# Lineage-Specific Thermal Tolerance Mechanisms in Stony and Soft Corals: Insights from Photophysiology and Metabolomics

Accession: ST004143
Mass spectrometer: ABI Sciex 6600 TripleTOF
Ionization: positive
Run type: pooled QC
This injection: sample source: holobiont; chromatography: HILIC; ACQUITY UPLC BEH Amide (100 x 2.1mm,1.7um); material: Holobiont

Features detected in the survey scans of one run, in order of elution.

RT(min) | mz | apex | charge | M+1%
2.15 | 189.088 | 1.0e6 | - | -
2.15 | 764.602 | 9.6e5 | - | -
2.16 | 814.589 | 3.7e6 | 1 | 50
2.16 | 101.035 | 1.0e6 | - | -
2.18 | 827.596 | 2.9e6 | - | -
2.18 | 129.066 | 1.3e6 | - | -
2.18 | 564.359 | 1.3e6 | - | -
2.18 | 125.090 | 1.3e6 | - | -
2.18 | 99.081 | 9.6e5 | - | -
2.19 | 831.557 | 5.0e6 | - | -
2.19 | 368.425 | 4.8e6 | - | -
2.19 | 777.584 | 3.8e6 | - | -
2.19 | 216.087 | 2.1e6 | - | -
2.19 | 198.123 | 1.8e6 | - | -
2.19 | 757.618 | 1.7e6 | - | -
2.19 | 860.599 | 1.6e6 | - | -
2.19 | 840.648 | 1.4e6 | - | -
2.19 | 846.583 | 1.3e6 | - | -
2.19 | 910.642 | 1.3e6 | - | -
2.20 | 174.022 | 7.8e6 | - | -
2.20 | 804.577 | 6.7e6 | 1 | 57
2.20 | 806.592 | 5.3e6 | 1 | 44
2.20 | 359.266 | 5.2e6 | - | -
2.20 | 629.224 | 3.8e6 | - | -
2.20 | 664.518 | 3.3e6 | 1 | 36
2.20 | 407.374 | 2.9e6 | - | -
2.20 | 774.567 | 2.6e6 | 1 | 60
2.20 | 559.349 | 2.2e6 | - | -
2.20 | 155.082 | 1.7e6 | - | -
2.20 | 489.345 | 1.6e6 | - | -
2.21 | 554.334 | 7.2e6 | - | -
2.21 | 518.493 | 3.3e6 | 1 | 46
2.21 | 750.566 | 2.7e6 | 1 | 61
2.21 | 130.159 | 2.3e6 | - | -
2.21 | 682.529 | 2.3e6 | - | -
2.21 | 72.081 | 2.1e6 | - | -
2.21 | 753.590 | 1.8e6 | - | -
2.21 | 363.217 | 1.5e6 | - | -
2.21 | 423.176 | 1.3e6 | - | -
2.21 | 242.248 | 1.1e6 | - | -
2.21 | 78.287 | 1.1e6 | - | -
2.22 | 784.611 | 1.3e7 | 1 | 53
2.22 | 955.543 | 6.1e6 | 1 | 80
2.22 | 304.300 | 5.8e6 | - | -
2.22 | 744.616 | 3.3e6 | - | -
2.22 | 754.601 | 2.4e6 | 1 | 50
2.22 | 390.358 | 2.4e6 | - | -
2.22 | 154.061 | 1.6e6 | - | -
2.22 | 540.318 | 1.4e6 | - | -
2.22 | 712.638 | 1.3e6 | - | -
2.22 | 97.040 | 1.3e6 | - | -
2.22 | 459.161 | 1.2e6 | - | -
2.22 | 480.161 | 1.0e6 | - | -
2.23 | 532.302 | 8.5e6 | - | -
2.23 | 231.106 | 3.3e6 | - | -
2.23 | 150.077 | 2.5e6 | - | -
2.23 | 740.584 | 2.0e6 | - | -
2.23 | 550.410 | 1.5e6 | - | -
2.23 | 735.632 | 1.1e6 | - | -
2.23 | 772.610 | 1.1e6 | - | -
2.24 | 758.592 | 1.0e7 | 1 | 51
2.24 | 690.566 | 8.4e6 | 1 | 47
2.24 | 760.607 | 5.5e6 | 1 | 55
2.24 | 226.107 | 5.2e6 | - | -
2.24 | 584.562 | 2.8e6 | - | -
2.24 | 742.600 | 2.8e6 | 1 | 46
2.24 | 456.388 | 2.4e6 | - | -
2.24 | 625.345 | 1.9e6 | - | -
2.24 | 380.279 | 1.1e6 | - | -
2.25 | 756.577 | 6.3e6 | 1 | 45
2.25 | 333.129 | 2.4e6 | - | -
2.25 | 787.589 | 2.0e6 | - | -
2.25 | 745.620 | 1.7e6 | - | -
2.25 | 722.535 | 1.4e6 | - | -
2.25 | 437.374 | 1.3e6 | - | -
2.26 | 714.567 | 6.5e6 | - | -
2.26 | 548.395 | 4.1e6 | 1 | 42
2.26 | 546.379 | 3.5e6 | 1 | 28
2.26 | 461.177 | 3.3e6 | - | -
2.26 | 527.206 | 2.3e6 | - | -
2.26 | 744.578 | 1.3e6 | - | -
2.27 | 730.561 | 1.4e7 | 1 | 44
2.27 | 732.576 | 1.2e7 | 1 | 52
2.27 | 522.379 | 1.1e7 | 1 | 33
2.27 | 759.559 | 6.8e6 | 1 | 43
2.27 | 764.639 | 3.6e6 | 1 | 49
2.27 | 441.369 | 1.4e6 | - | -
2.27 | 208.097 | 1.3e6 | - | -
2.27 | 136.062 | 1.2e6 | - | -
2.27 | 75.397 | 1.2e6 | - | -
2.29 | 734.591 | 5.2e6 | - | -
2.29 | 524.395 | 3.1e6 | - | -
2.29 | 736.607 | 2.2e6 | - | -
2.29 | 555.337 | 2.2e6 | - | -
2.29 | 710.535 | 2.2e6 | - | -
2.29 | 757.543 | 2.2e6 | - | -
2.29 | 724.551 | 1.9e6 | - | -
2.29 | 361.161 | 1.9e6 | - | -
2.29 | 747.596 | 1.7e6 | - | -
2.29 | 514.410 | 1.6e6 | - | -
